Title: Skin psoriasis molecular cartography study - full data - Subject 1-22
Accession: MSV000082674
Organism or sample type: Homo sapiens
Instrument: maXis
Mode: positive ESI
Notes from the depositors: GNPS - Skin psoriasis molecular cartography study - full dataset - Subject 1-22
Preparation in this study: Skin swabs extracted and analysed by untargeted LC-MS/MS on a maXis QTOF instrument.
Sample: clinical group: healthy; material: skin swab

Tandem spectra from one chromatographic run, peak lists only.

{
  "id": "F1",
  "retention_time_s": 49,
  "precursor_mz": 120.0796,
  "mz_values": [119.079,119.091,120.010,120.081],
  "intensity_values": [64,121,280,1000]
}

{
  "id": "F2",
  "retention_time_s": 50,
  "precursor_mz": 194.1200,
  "mz_values": [114.068,118.938,121.089,149.132,194.117],
  "intensity_values": [50,140,248,248,1000]
}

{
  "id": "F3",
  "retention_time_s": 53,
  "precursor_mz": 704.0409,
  "mz_values": [455.919,508.741,513.156,597.555,603.057,622.027,644.018,645.024],
  "intensity_values": [139,107,53,124,80,101,1000,118]
}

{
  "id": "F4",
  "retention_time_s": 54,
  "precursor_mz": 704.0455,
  "mz_values": [240.092,321.952,355.912,393.939,644.004,645.025,653.473,669.134],
  "intensity_values": [125,143,147,143,1000,275,45,166]
}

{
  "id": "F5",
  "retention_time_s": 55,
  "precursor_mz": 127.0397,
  "mz_values": [83.049,99.075,108.910,125.016,127.042],
  "intensity_values": [332,260,134,154,1000]
}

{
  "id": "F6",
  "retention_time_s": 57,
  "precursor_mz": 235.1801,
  "mz_values": [86.064,86.097,113.965,165.024,190.083,217.107,218.105,230.997,235.177],
  "intensity_values": [72,221,79,67,92,128,38,65,1000]
}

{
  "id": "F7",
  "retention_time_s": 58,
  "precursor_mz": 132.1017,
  "mz_values": [86.097,132.102],
  "intensity_values": [346,1000]
}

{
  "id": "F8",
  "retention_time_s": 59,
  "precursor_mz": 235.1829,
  "mz_values": [86.096],
  "intensity_values": [1000]
}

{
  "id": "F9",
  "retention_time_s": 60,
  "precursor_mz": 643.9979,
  "mz_values": [283.864,336.078,349.874,457.277,591.424,644.007],
  "intensity_values": [70,51,20,63,25,1000]
}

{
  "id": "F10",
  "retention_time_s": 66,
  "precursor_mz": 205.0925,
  "mz_values": [130.067,132.082,143.066,144.094,146.061,159.084,186.998,188.072,188.138,189.045,189.076],
  "intensity_values": [177,161,272,73,266,123,139,1000,152,133,120]
}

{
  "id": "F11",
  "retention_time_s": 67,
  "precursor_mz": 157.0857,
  "mz_values": [95.972,125.002,130.087,157.083],
  "intensity_values": [156,520,156,1000]
}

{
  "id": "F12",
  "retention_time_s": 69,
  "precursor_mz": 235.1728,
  "mz_values": [86.100,154.055,187.963],
  "intensity_values": [1000,591,419]
}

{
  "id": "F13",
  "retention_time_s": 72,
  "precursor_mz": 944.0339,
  "mz_values": [323.194,338.853,350.910,441.157,462.889,582.813,605.955,644.004,647.806,656.042,677.679,741.621,838.871,902.004,908.877,923.030],
  "intensity_values": [500,657,814,571,443,543,1000,472,643,429,528,514,514,414,757,400]
}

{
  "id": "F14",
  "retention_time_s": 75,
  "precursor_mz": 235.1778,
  "mz_values": [86.096,87.099,199.095,217.106,217.212,235.178],
  "intensity_values": [278,132,88,69,31,1000]
}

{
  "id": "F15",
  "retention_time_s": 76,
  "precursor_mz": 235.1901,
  "mz_values": [86.096,157.085,215.024,217.097],
  "intensity_values": [1000,249,62,389]
}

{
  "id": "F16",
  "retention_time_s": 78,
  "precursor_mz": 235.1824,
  "mz_values": [86.097,125.031,176.069,207.056,212.960,217.110,235.179],
  "intensity_values": [235,104,74,56,68,87,1000]
}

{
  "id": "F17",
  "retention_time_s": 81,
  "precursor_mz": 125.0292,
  "mz_values": [84.959,125.033],
  "intensity_values": [1000,454]
}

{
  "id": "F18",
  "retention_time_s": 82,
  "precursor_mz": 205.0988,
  "mz_values": [89.940,98.059,118.063,132.080,146.056,147.064,159.087,163.950,176.039,180.981,186.958,187.028,188.069],
  "intensity_values": [54,88,96,195,127,170,150,136,48,133,91,127,1000]
}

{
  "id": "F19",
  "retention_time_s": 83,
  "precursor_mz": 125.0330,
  "mz_values": [84.961,102.970,125.032],
  "intensity_values": [1000,163,447]
}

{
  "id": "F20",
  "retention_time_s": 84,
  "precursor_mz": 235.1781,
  "mz_values": [86.098,87.101,99.985,125.029,143.043,192.941,195.004,195.152,216.914,217.105,228.966,231.933,235.180],
  "intensity_values": [146,37,33,12,37,36,50,37,42,28,48,34,1000]
}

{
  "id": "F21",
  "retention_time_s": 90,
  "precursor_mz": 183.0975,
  "mz_values": [97.966,141.957,154.122,159.968,161.972,164.076,165.083,177.979,178.987,183.101],
  "intensity_values": [161,82,50,1000,120,195,82,636,75,743]
}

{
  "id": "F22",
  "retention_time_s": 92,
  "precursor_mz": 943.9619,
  "mz_values": [285.026,345.216,397.357,489.230,546.720,678.962,833.956,924.673],
  "intensity_values": [434,321,868,283,925,1000,340,547]
}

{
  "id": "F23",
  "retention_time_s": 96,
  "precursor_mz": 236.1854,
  "mz_values": [153.064,200.926],
  "intensity_values": [1000,585]
}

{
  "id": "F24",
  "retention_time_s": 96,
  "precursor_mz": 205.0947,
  "mz_values": [123.068,146.060,159.093,170.055,170.093,188.071,189.077,205.093],
  "intensity_values": [39,103,103,59,198,1000,93,509]
}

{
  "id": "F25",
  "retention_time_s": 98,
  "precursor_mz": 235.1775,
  "mz_values": [86.098,87.101,166.091,186.003,206.955,224.982,230.007,235.179],
  "intensity_values": [204,75,87,61,51,53,76,1000]
}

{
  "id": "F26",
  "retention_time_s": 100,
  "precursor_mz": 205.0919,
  "mz_values": [116.983,144.083,146.061,159.092,169.078,186.085,188.071,189.075],
  "intensity_values": [68,69,72,21,91,71,1000,252]
}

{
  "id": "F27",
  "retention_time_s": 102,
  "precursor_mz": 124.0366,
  "mz_values": [123.058,124.031,124.090],
  "intensity_values": [1000,418,945]
}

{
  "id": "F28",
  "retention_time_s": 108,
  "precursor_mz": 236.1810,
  "mz_values": [86.096,177.054,190.170,196.108,212.957,217.160],
  "intensity_values": [1000,262,166,352,393,586]
}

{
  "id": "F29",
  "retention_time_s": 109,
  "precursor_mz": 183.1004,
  "mz_values": [83.015,97.966,113.966,131.971,155.072,158.974,159.970,160.950,160.969,162.016,165.090,172.005,177.989,181.035,183.098],
  "intensity_values": [38,49,74,58,57,35,102,58,51,74,103,69,117,51,1000]
}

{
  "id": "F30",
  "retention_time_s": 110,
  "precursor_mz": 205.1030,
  "mz_values": [118.075,133.080,144.082,146.057,155.057,159.086,164.071,188.070,189.072],
  "intensity_values": [41,29,33,33,39,29,28,1000,124]
}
